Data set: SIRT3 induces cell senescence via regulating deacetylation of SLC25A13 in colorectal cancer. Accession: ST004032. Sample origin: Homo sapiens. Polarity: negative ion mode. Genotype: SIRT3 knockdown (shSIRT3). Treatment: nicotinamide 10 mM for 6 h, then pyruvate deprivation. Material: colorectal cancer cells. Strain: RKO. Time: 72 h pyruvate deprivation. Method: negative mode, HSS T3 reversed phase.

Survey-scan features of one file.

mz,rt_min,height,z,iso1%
207.8352,8.73,3.0e5,-,-
487.1848,8.73,1.7e5,-,-
347.0905,8.75,1.2e6,-,-
205.8381,8.75,3.5e5,-,-
229.0275,8.75,3.5e5,-,-
178.9761,8.75,2.6e5,-,-
171.0104,8.77,4.1e5,-,-
197.9008,8.77,3.3e5,-,-
224.9199,8.77,2.9e5,-,-
472.1015,8.77,2.4e5,-,-
247.1175,8.78,2.1e5,-,-
131.0695,8.80,4.9e5,-,-
186.1119,8.82,2.1e6,1,10
514.3225,8.82,7.7e5,1,35
497.3326,8.82,5.4e5,-,-
301.1578,8.82,2.2e5,-,-
241.0715,8.82,1.8e5,-,-
128.0157,8.83,1.4e6,-,-
178.0492,8.83,1.1e6,-,-
312.0713,8.83,8.7e5,-,-
264.9430,8.83,6.0e5,-,-
309.9405,8.83,5.2e5,-,-
172.0056,8.83,5.0e5,-,-
233.0054,8.83,3.8e5,-,-
249.9956,8.83,3.7e5,-,-
305.9460,8.83,3.2e5,-,-
93.0327,8.83,2.9e5,-,-
289.8828,8.83,2.4e5,-,-
281.9456,8.83,2.1e5,-,-
324.8975,8.83,1.9e5,-,-
535.1153,8.83,1.8e5,-,-
317.9362,8.83,1.8e5,-,-
169.9900,8.85,9.3e5,-,-
126.0000,8.85,8.2e5,-,-
141.8662,8.85,3.3e5,-,-
353.9171,8.85,1.8e5,-,-
640.1727,8.87,2.0e6,1,35
240.0500,8.87,1.1e6,-,-
228.0500,8.87,5.2e5,-,-
284.0764,8.87,3.8e5,-,-
226.0707,8.87,2.6e5,-,-
320.0796,8.87,2.2e5,-,-
245.0402,8.87,2.0e5,-,-
548.1452,8.87,1.8e5,-,-
107.0232,8.88,1.1e6,-,-
127.0494,8.88,3.6e5,-,-
257.0589,8.88,3.0e5,-,-
188.9315,8.88,2.4e5,-,-
154.0492,8.88,2.2e5,-,-
189.8564,8.90,1.2e6,-,-
197.8063,8.90,7.1e5,-,-
195.8093,8.90,6.1e5,-,-
261.0690,8.90,5.7e5,-,-
199.8034,8.90,3.0e5,-,-
143.8633,8.90,2.3e5,-,-
159.8768,8.90,1.9e5,-,-
276.1263,8.90,1.8e5,-,-
214.8785,8.92,1.7e6,-,-
243.8980,8.92,7.0e5,-,-
207.9171,8.92,4.7e5,-,-
216.8751,8.92,4.7e5,-,-
307.8546,8.92,4.4e5,-,-
252.9150,8.92,4.3e5,-,-
122.8923,8.92,3.5e5,-,-
344.9597,8.92,1.9e5,-,-
223.8985,8.92,1.7e5,-,-
317.0798,8.93,8.4e5,-,-
241.8976,8.93,8.2e5,-,-
215.8670,8.93,4.5e5,-,-
276.0865,8.93,3.4e5,-,-
349.1754,8.93,3.0e5,-,-
303.1006,8.93,2.8e5,-,-
226.9077,8.93,2.2e5,-,-
180.8979,8.95,2.7e5,-,-
358.1970,8.95,2.3e5,-,-
187.8593,8.97,1.6e6,-,-
380.1560,8.97,1.2e6,-,-
224.9074,8.97,3.6e5,-,-
197.8882,8.97,3.2e5,-,-
259.0205,8.98,1.1e6,-,-
209.9175,8.98,1.7e5,-,-
559.2055,9.00,2.4e5,-,-
309.8551,9.00,2.4e5,-,-
209.0440,9.00,2.2e5,-,-
104.9261,9.00,2.1e5,-,-
434.1950,9.02,3.4e5,-,-
191.8534,9.02,1.8e5,-,-
130.0855,9.03,4.3e5,-,-
260.0528,9.03,3.4e5,-,-
245.8935,9.03,2.5e5,-,-
306.0753,9.05,1.9e6,1,14
470.1583,9.07,1.2e6,-,-
463.1311,9.07,1.9e5,-,-
202.1069,9.09,1.7e6,1,11
131.0695,9.09,1.1e6,-,-
90.9316,9.09,5.4e5,-,-
513.1528,9.09,2.8e5,-,-
87.9234,9.09,2.5e5,-,-
230.1022,9.09,1.7e5,-,-
253.0705,9.10,1.2e6,1,11
217.1066,9.10,3.2e5,-,-
432.1792,9.10,1.9e5,-,-
315.1733,9.12,9.8e5,-,-
103.9183,9.12,8.4e5,-,-
460.1743,9.12,4.6e5,1,30
184.0962,9.12,3.6e5,-,-
102.9468,9.12,2.1e5,-,-
421.1350,9.12,1.7e5,-,-
146.9367,9.14,8.3e5,-,-
374.1739,9.14,2.9e5,-,-
189.0764,9.14,2.4e5,-,-
338.8576,9.14,2.1e5,-,-
179.0333,9.15,7.2e5,-,-
221.9014,9.15,4.6e5,-,-
233.9292,9.15,4.4e5,-,-
135.0433,9.15,3.5e5,-,-
183.0646,9.15,2.4e5,-,-
320.8629,9.15,1.8e5,-,-
261.1332,9.17,4.7e5,-,-
208.0600,9.17,4.0e5,-,-
108.0184,9.19,6.1e5,-,-
150.0654,9.19,3.3e5,-,-
218.0479,9.19,2.6e5,-,-
260.0917,9.20,8.6e5,-,-
151.0495,9.20,2.1e5,-,-
348.8578,9.22,5.9e5,-,-
122.0310,9.24,3.2e5,-,-
690.2886,9.24,2.2e5,-,-
284.0764,9.24,1.9e5,-,-
205.0713,9.24,1.8e5,-,-
343.1384,9.25,1.6e6,1,17
185.0803,9.25,1.0e6,1,8
254.0658,9.25,4.9e5,-,-
229.1333,9.25,2.8e5,-,-
370.1062,9.25,2.7e5,-,-
141.0902,9.25,2.0e5,-,-
105.0439,9.25,2.0e5,-,-
350.1165,9.25,1.9e5,-,-
375.0981,9.25,1.7e5,-,-
129.0538,9.27,1.1e6,1,7
236.0915,9.27,1.1e6,-,-
218.0808,9.27,2.7e5,-,-
244.0636,9.29,4.9e5,-,-
263.1489,9.29,3.1e5,-,-
210.0757,9.29,2.5e5,-,-
175.0958,9.29,2.3e5,-,-
628.2998,9.30,1.1e6,1,30
245.1381,9.30,6.3e5,-,-
408.1217,9.32,5.3e5,1,22
212.0913,9.32,4.6e5,-,-
686.3048,9.32,3.0e5,-,-
245.0919,9.32,2.7e5,-,-
302.1418,9.32,2.2e5,-,-
276.0865,9.34,5.3e5,-,-
409.1059,9.34,3.7e5,-,-
446.1948,9.34,3.3e5,-,-
297.1331,9.34,3.3e5,-,-
671.3057,9.34,2.7e5,-,-
299.9178,9.34,2.4e5,-,-
359.1332,9.34,2.3e5,-,-
148.9372,9.34,2.0e5,-,-
127.0745,9.35,1.2e6,-,-
343.2043,9.35,1.0e6,-,-
179.0333,9.35,6.2e5,-,-
165.0539,9.35,5.3e5,-,-
333.0902,9.35,4.7e5,-,-
255.1128,9.35,3.1e5,-,-
135.0433,9.37,3.2e5,-,-
241.1068,9.37,1.7e5,-,-
400.1894,9.39,9.1e5,1,24
502.2210,9.39,2.3e5,-,-
207.0648,9.39,2.3e5,-,-
458.0197,9.39,2.1e5,-,-
136.0497,9.40,1.1e6,-,-
122.0341,9.40,9.4e5,-,-
134.0341,9.40,8.5e5,-,-
148.0498,9.40,7.9e5,-,-
397.1761,9.40,7.8e5,-,-
82.0280,9.40,7.5e5,-,-
93.0075,9.40,5.3e5,-,-
91.0283,9.40,3.8e5,-,-
166.0604,9.40,3.5e5,-,-
450.0165,9.40,2.9e5,-,-
94.0280,9.40,2.8e5,-,-
187.0608,9.40,2.7e5,-,-
305.0951,9.40,2.4e5,-,-
178.0605,9.40,2.2e5,-,-
133.0389,9.40,2.1e5,-,-
146.0341,9.40,2.1e5,-,-
288.1262,9.40,2.0e5,-,-
120.0184,9.40,1.8e5,-,-
176.0448,9.40,1.7e5,-,-
392.1845,9.42,1.3e6,1,16
373.0823,9.42,7.2e5,1,21
273.1235,9.42,5.5e5,-,-
451.0248,9.42,5.5e5,1,23
414.0961,9.42,4.0e5,-,-
323.1056,9.42,3.9e5,-,-
175.0608,9.42,3.8e5,-,-
317.1162,9.42,3.7e5,-,-
